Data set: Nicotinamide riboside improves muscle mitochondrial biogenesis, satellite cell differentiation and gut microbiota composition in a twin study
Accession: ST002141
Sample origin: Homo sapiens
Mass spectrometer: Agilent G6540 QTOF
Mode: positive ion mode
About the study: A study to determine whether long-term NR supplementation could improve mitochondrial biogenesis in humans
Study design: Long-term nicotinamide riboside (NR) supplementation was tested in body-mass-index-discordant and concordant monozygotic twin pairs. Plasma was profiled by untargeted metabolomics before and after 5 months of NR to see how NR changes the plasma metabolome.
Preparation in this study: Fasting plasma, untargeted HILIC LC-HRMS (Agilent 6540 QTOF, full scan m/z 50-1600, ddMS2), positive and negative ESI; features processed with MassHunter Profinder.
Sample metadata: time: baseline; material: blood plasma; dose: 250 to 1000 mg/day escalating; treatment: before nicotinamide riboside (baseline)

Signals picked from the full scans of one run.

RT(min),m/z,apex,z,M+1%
3.40,130.159,2.2e3,-,-
3.41,118.086,3.2e3,1,10
3.42,112.896,1.9e4,-,-
3.42,114.893,9.5e3,-,-
3.42,262.758,3.4e3,-,-
3.42,1006.078,2.7e3,-,-
3.42,186.828,2.5e3,-,-
3.42,1008.075,2.4e3,-,-
3.42,376.298,2.4e3,-,-
3.42,188.826,2.2e3,-,-
3.42,260.761,2.2e3,-,-
3.45,336.691,3.0e3,-,-
3.53,338.342,3.7e4,1,27
3.53,173.092,2.9e3,-,-
3.54,922.010,1.1e4,1,21
3.55,158.068,3.2e3,1,10
3.59,146.118,3.1e4,1,9
3.63,382.379,6.4e3,1,28
3.64,79.990,3.0e3,-,-
3.69,310.311,3.2e3,-,-
3.69,273.049,2.4e3,-,-
3.71,131.118,3.2e3,-,-
3.79,132.102,3.0e3,-,-
3.81,262.165,3.2e3,1,22
3.83,526.431,2.9e3,1,39
3.84,482.405,3.9e3,-,-
3.86,144.102,7.7e5,1,7
3.86,182.058,2.8e3,-,-
3.87,202.155,2.4e3,1,15
3.87,124.087,2.3e3,-,-
3.88,464.191,2.9e3,1,24
3.90,121.051,8.8e3,-,-
3.91,198.128,2.9e3,-,-
3.91,452.395,2.6e3,1,31
3.95,394.353,4.1e3,-,-
3.98,438.379,4.2e3,-,-
3.98,130.159,3.3e3,-,-
3.99,284.295,2.5e3,-,-
4.00,178.086,2.5e3,-,-
4.00,424.363,2.2e3,-,-
4.04,350.326,2.2e3,-,-
4.06,118.086,1.8e6,1,5
4.06,235.166,3.3e4,1,13
4.06,162.124,9.3e3,1,7
4.06,156.042,9.2e3,1,7
4.06,176.140,7.7e3,1,10
4.06,140.068,3.1e3,-,-
4.06,257.147,2.5e3,-,-
4.07,59.073,1.1e4,1,7
4.07,58.065,6.1e3,-,-
4.10,130.086,1.8e4,1,8
4.11,125.107,2.3e3,1,17
4.24,166.087,3.6e5,1,9
4.24,120.081,5.6e4,1,8
4.32,132.102,4.8e5,1,7
4.32,86.096,8.3e4,1,4
4.32,186.113,5.9e3,1,11
4.35,243.053,1.4e4,1,15
4.35,159.092,9.1e3,-,-
4.35,144.081,3.7e3,-,-
4.35,143.072,3.5e3,-,-
4.35,409.187,3.2e3,1,39
4.35,249.061,2.6e3,1,14
4.36,205.098,3.8e5,1,11
4.36,188.071,1.1e5,1,13
4.36,146.060,6.5e3,-,-
4.36,192.065,4.2e3,1,14
4.36,132.081,4.1e3,1,12
4.36,176.129,3.0e3,1,12
4.36,118.065,2.8e3,-,-
4.37,209.092,2.1e4,1,11
4.38,151.096,2.4e3,-,-
4.39,144.982,5.6e3,-,-
4.43,130.086,2.9e3,-,-
4.44,144.102,1.7e4,1,10
4.45,229.155,1.8e4,1,12
4.46,146.980,2.8e3,-,-
4.47,195.123,2.4e3,-,-
4.50,148.097,5.0e3,-,-
4.50,176.129,2.2e3,1,16
4.51,194.118,3.1e3,-,-
4.53,248.150,8.1e3,1,17
4.54,132.102,3.4e5,1,7
4.54,138.055,8.9e4,1,7
4.54,86.096,6.6e4,1,5
4.64,122.081,2.8e3,-,-
4.71,64.016,2.9e4,-,-
4.71,906.826,4.8e3,1,18
4.71,1518.712,2.2e3,-,-
4.72,702.864,7.0e3,1,13
4.72,770.851,5.4e3,1,16
4.73,226.953,8.5e4,1,4
4.73,90.977,7.8e4,1,2
4.73,158.965,3.6e4,1,3
4.73,362.927,1.8e4,1,8
4.73,430.914,1.5e4,1,8
4.73,294.940,1.3e4,-,-
4.73,498.901,1.0e4,1,9
4.73,566.889,8.3e3,1,12
4.73,634.876,7.6e3,1,12
